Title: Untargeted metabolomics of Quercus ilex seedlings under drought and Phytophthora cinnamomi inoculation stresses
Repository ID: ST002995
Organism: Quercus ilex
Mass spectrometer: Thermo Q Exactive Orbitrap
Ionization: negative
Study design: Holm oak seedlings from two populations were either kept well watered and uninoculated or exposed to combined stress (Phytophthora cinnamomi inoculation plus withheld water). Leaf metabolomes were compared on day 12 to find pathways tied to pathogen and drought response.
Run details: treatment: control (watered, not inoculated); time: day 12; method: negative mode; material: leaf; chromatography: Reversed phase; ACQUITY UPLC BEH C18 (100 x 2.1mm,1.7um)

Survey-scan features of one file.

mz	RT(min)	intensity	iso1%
191.020	5.58	5.2e5	-
456.044	5.58	5.2e5	-
247.064	5.60	2.6e6	-
403.197	5.60	2.6e6	22
437.241	5.60	1.4e6	-
843.287	5.60	1.3e6	59
261.134	5.60	1.3e6	-
132.923	5.60	8.5e5	-
541.208	5.60	8.5e5	-
477.031	5.60	8.1e5	-
595.203	5.60	8.0e5	-
134.895	5.60	7.3e5	-
491.213	5.60	6.7e5	30
465.031	5.60	6.4e5	-
300.998	5.60	5.4e5	-
491.192	5.61	3.3e6	24
617.133	5.61	2.5e6	-
427.161	5.61	2.5e6	19
443.132	5.61	2.4e6	16
381.132	5.61	1.7e6	16
173.082	5.61	1.7e6	-
487.306	5.61	1.3e6	-
539.119	5.61	1.2e6	-
487.196	5.61	1.2e6	-
425.194	5.61	8.3e5	30
555.208	5.61	7.4e5	-
509.203	5.61	7.3e5	-
565.321	5.61	7.1e5	-
408.150	5.61	5.6e5	-
503.211	5.63	4.3e6	22
577.190	5.63	2.4e6	25
655.128	5.63	2.2e6	31
505.193	5.63	1.6e6	31
605.184	5.63	1.1e6	-
639.112	5.63	9.3e5	-
577.112	5.63	9.0e5	-
183.102	5.63	7.4e5	-
609.123	5.63	7.2e5	-
279.124	5.63	6.6e5	-
175.097	5.63	5.7e5	-
371.134	5.63	5.3e5	-
457.136	5.63	5.1e5	-
477.198	5.64	3.3e6	20
559.218	5.64	1.6e6	34
363.166	5.64	1.5e6	-
367.153	5.64	1.3e6	-
603.229	5.64	8.1e5	-
435.189	5.64	8.0e5	-
473.128	5.64	6.1e5	-
457.112	5.64	5.1e5	-
405.118	5.65	1.9e6	21
501.195	5.65	1.3e6	-
465.198	5.65	1.1e6	-
429.153	5.65	1.1e6	18
427.122	5.65	7.5e5	-
463.255	5.65	6.9e5	-
519.111	5.65	5.3e5	-
507.169	5.67	4.1e6	22
226.978	5.67	3.1e6	-
471.187	5.67	2.6e6	20
539.174	5.67	2.2e6	-
605.206	5.67	1.9e6	31
553.174	5.67	1.6e6	-
435.129	5.67	1.4e6	-
403.161	5.67	1.2e6	-
589.190	5.67	1.1e6	30
166.994	5.67	7.1e5	-
375.128	5.67	5.9e5	-
154.974	5.67	5.7e5	-
425.181	5.67	5.3e5	-
542.210	5.67	4.9e5	-
593.206	5.68	4.2e6	26
269.139	5.68	1.9e6	17
441.198	5.68	1.8e6	-
491.154	5.68	1.2e6	-
377.161	5.68	1.2e6	-
471.166	5.68	1.2e6	-
515.190	5.68	8.6e5	-
455.098	5.68	8.4e5	-
599.197	5.68	6.4e5	-
523.182	5.69	2.5e6	35
423.166	5.69	2.1e6	-
319.139	5.69	1.6e6	-
637.175	5.69	1.2e6	30
437.241	5.69	1.2e6	-
621.159	5.69	1.1e6	28
879.214	5.69	9.0e5	55
535.218	5.69	8.9e5	-
512.203	5.69	6.7e5	-
591.169	5.69	5.8e5	-
451.103	5.71	4.8e6	25
895.121	5.71	4.5e6	49
249.080	5.71	1.2e6	-
445.041	5.71	1.2e6	33
495.078	5.71	1.1e6	-
565.096	5.71	1.1e6	-
509.093	5.71	1.0e6	-
461.239	5.71	9.8e5	22
513.122	5.71	7.0e5	-
497.188	5.71	6.6e5	-
